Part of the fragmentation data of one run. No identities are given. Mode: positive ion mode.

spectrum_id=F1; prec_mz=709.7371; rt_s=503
MZ,int
709.7370,1000
670.4555,65
583.3949,59
554.3792,63
496.8328,59
467.3087,79
447.2923,68
438.2947,60
409.2727,63
215.1454,65
186.1232,56
137.1108,55
117.0915,96
108.0850,75
//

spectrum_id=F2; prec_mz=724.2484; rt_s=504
MZ,int
724.2482,1000
721.4926,21
720.9958,38
720.7463,23
641.4422,18
583.3936,21
554.8757,19
554.3746,23
525.3536,24
496.8310,19
496.3279,26
467.3112,20
409.2680,23
380.2482,18
//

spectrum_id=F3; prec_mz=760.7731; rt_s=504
MZ,int
760.7711,1000
758.0193,38
757.7689,73
757.5175,75
757.2699,58
724.4898,17
670.4561,20
525.3519,20
496.3309,26
493.3295,18
438.2878,22
409.2744,17
175.1335,28
117.0916,33
//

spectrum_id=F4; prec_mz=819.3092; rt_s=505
MZ,int
819.3087,1000
816.5525,35
816.3120,32
816.0487,62
815.8052,70
815.5511,43
782.5521,24
772.0236,30
729.4937,21
554.3746,24
496.3326,25
175.1326,28
133.0874,21
117.0899,21
//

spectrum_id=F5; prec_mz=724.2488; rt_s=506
MZ,int
724.2487,1000
721.4996,17
721.2460,23
720.9963,31
720.7432,22
612.4161,20
583.3947,16
554.3719,17
525.3495,24
496.3298,22
467.3109,23
438.2906,15
409.2686,21
117.0906,16
//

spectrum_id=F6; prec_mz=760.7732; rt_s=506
MZ,int
760.7731,1000
758.0155,47
757.7677,51
757.5211,71
757.2692,42
746.2706,19
724.4987,21
641.4394,22
554.3734,19
525.3500,21
467.3085,16
438.2851,18
157.1227,19
117.0908,32
//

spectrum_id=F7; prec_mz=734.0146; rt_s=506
MZ,int
732.4987,320
732.2510,713
732.0026,1000
731.7528,947
731.4988,758
583.3935,300
554.3711,479
525.8517,436
525.3514,539
467.3096,394
438.2894,378
409.2689,392
402.2583,332
380.2460,361
//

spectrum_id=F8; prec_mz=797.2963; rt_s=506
MZ,int
797.2960,1000
794.7966,145
794.5444,216
794.2941,311
794.0453,421
793.7927,266
793.5385,96
783.2841,72
783.0362,130
782.7809,75
772.2756,56
641.4357,56
117.0909,97
81.0326,67
//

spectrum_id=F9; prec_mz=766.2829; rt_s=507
MZ,int
764.7715,1000
764.5185,826
724.7546,640
699.4757,658
554.3732,647
533.3496,662
525.3525,720
496.3332,892
460.3019,682
438.2848,852
415.9407,669
409.2695,708
380.2494,687
117.0920,896
//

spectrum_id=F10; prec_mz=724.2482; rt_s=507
MZ,int
724.2477,1000
721.4976,23
721.2454,25
720.9938,37
720.7522,17
612.4155,21
554.8764,19
525.3525,22
496.3292,18
467.3095,26
438.2903,25
409.2662,21
186.1248,18
117.0906,19
//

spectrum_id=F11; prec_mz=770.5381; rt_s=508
MZ,int
769.0236,393
768.7709,350
768.5235,688
768.2758,1000
768.0233,499
767.7719,167
735.2521,195
724.5026,170
724.2421,198
612.4173,192
583.3890,211
554.8748,201
554.3719,162
438.2901,166
//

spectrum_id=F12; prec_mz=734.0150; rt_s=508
MZ,int
732.2582,563
732.0001,1000
731.7500,948
731.4954,396
634.4285,276
612.9109,268
583.3969,349
525.3522,475
496.3279,339
467.3089,385
438.7886,283
438.2880,367
431.2812,271
409.2713,278
//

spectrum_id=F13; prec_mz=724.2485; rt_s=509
MZ,int
724.2483,1000
721.4913,15
721.2456,24
720.9955,38
720.7424,26
641.4343,17
612.4146,23
554.3728,19
525.3521,16
496.3288,17
467.3090,17
438.2884,25
409.2672,20
380.2466,16
//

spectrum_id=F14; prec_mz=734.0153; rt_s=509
MZ,int
732.5026,379
732.2503,481
732.0027,770
731.7502,1000
583.3937,343
554.3737,383
525.3506,428
496.8326,297
496.3302,425
467.3070,386
438.2893,474
409.2693,417
186.1259,333
175.1338,319
//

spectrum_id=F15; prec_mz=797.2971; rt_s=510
MZ,int
797.2943,1000
794.7982,74
794.5422,106
794.2917,271
794.0413,326
793.7918,225
793.5435,94
783.2868,58
783.0344,76
782.7844,69
782.5342,58
761.2715,71
233.1750,67
117.0905,72
//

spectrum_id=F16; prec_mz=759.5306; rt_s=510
MZ,int
758.0171,437
757.7675,615
757.5168,830
757.2662,1000
757.0122,542
735.5026,172
735.2546,147
670.4603,139
641.4315,182
554.8695,157
467.3147,222
380.2492,153
175.1328,218
117.0910,208
//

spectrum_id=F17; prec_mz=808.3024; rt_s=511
MZ,int
808.3030,1000
805.7938,18
805.5509,35
805.3005,46
805.0501,75
804.8013,51
804.5501,30
793.8055,18
772.0280,24
771.7858,18
641.4355,18
186.1260,19
117.0906,27
87.0460,21
//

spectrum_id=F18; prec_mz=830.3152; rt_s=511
MZ,int
830.3144,1000
827.3200,47
827.0597,85
826.8145,46
826.5684,41
808.5509,69
699.4771,41
583.3918,44
554.3664,46
525.3522,44
409.2691,46
175.1321,49
157.1216,54
99.0807,44
//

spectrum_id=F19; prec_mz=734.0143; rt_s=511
MZ,int
732.5040,401
732.2538,355
731.9970,489
731.7491,1000
731.4993,447
641.4370,299
583.3915,331
525.3517,465
496.3315,321
467.3087,355
438.2913,366
435.2825,333
409.2686,410
117.0910,448
//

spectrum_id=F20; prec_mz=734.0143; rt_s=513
MZ,int
732.2474,1000
732.0009,811
731.7505,942
731.5011,850
670.4533,389
641.4371,414
583.3963,517
554.3674,515
525.3491,446
518.3400,373
496.3353,470
438.2884,432
409.2672,539
117.0922,450
//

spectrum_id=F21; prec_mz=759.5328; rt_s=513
MZ,int
758.0157,374
757.7678,768
757.5150,859
757.2660,1000
757.0179,547
724.5009,168
724.2477,161
641.4370,152
612.4119,205
496.3330,156
380.2458,153
233.1754,166
175.1331,200
117.0888,188
//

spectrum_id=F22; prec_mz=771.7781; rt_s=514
MZ,int
771.7783,1000
769.0232,18
768.7849,23
768.5236,34
768.2726,30
768.0317,15
757.5137,18
583.3944,15
554.3688,14
525.3521,21
467.3094,16
438.2895,17
117.0911,16
115.0751,14
//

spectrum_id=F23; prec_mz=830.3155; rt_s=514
MZ,int
830.3166,1000
827.5721,61
827.3097,57
827.0659,53
826.8115,70
826.5669,61
808.5545,43
808.2994,46
797.5413,39
728.5000,43
554.3716,48
467.3092,41
175.1344,43
117.0926,42
//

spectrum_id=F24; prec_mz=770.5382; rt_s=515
MZ,int
769.0253,380
768.7716,843
768.5252,976
768.2773,1000
768.0264,730
724.5010,522
724.2460,350
612.4151,316
583.3915,282
554.3715,301
525.3514,313
496.3297,302
467.3114,313
438.2884,391
//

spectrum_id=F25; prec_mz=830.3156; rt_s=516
MZ,int
830.3151,1000
826.8126,63
826.5526,37
815.5561,38
809.0496,38
808.8076,46
808.5524,50
795.5414,33
786.5499,35
670.4662,33
583.4030,33
518.6667,34
438.2863,33
117.0930,45
//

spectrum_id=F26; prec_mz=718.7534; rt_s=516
MZ,int
641.4389,558
583.3929,610
554.3716,668
525.3519,732
496.3316,696
473.9827,521
467.3074,629
454.9703,643
438.2911,667
435.2885,778
409.2681,1000
380.2478,788
351.2270,527
117.0909,520
//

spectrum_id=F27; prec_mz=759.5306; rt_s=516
MZ,int
758.0181,386
757.7685,461
757.5160,713
757.2677,1000
757.0215,406
724.4967,151
724.2455,250
641.4296,125
554.3723,153
525.3488,134
438.2877,148
409.2661,128
186.1254,131
117.0903,189
//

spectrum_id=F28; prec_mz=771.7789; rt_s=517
MZ,int
771.7789,1000
769.2772,11
769.0249,17
768.7778,25
768.5337,32
768.2748,30
757.5076,11
735.2542,14
724.7545,12
724.5031,10
554.3709,18
525.3527,14
467.3103,13
117.0913,17
//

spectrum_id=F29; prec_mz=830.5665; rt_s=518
MZ,int
830.5666,1000
827.3186,39
827.0723,34
826.8076,40
826.5608,35
808.5490,44
808.2994,38
786.5504,34
782.7835,37
612.4164,42
493.6709,36
467.3073,41
409.2647,43
117.0915,54
//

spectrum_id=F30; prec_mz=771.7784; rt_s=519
MZ,int
771.7783,1000
769.0263,16
768.7834,32
768.5229,29
768.2717,28
735.2552,15
724.2559,13
591.3920,13
583.3934,15
554.3757,13
525.3510,12
186.1234,12
175.1327,12
117.0910,15
//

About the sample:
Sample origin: Escherichia coli
Instrument: impact HD
Extract: methanol-water (4:1)
Title: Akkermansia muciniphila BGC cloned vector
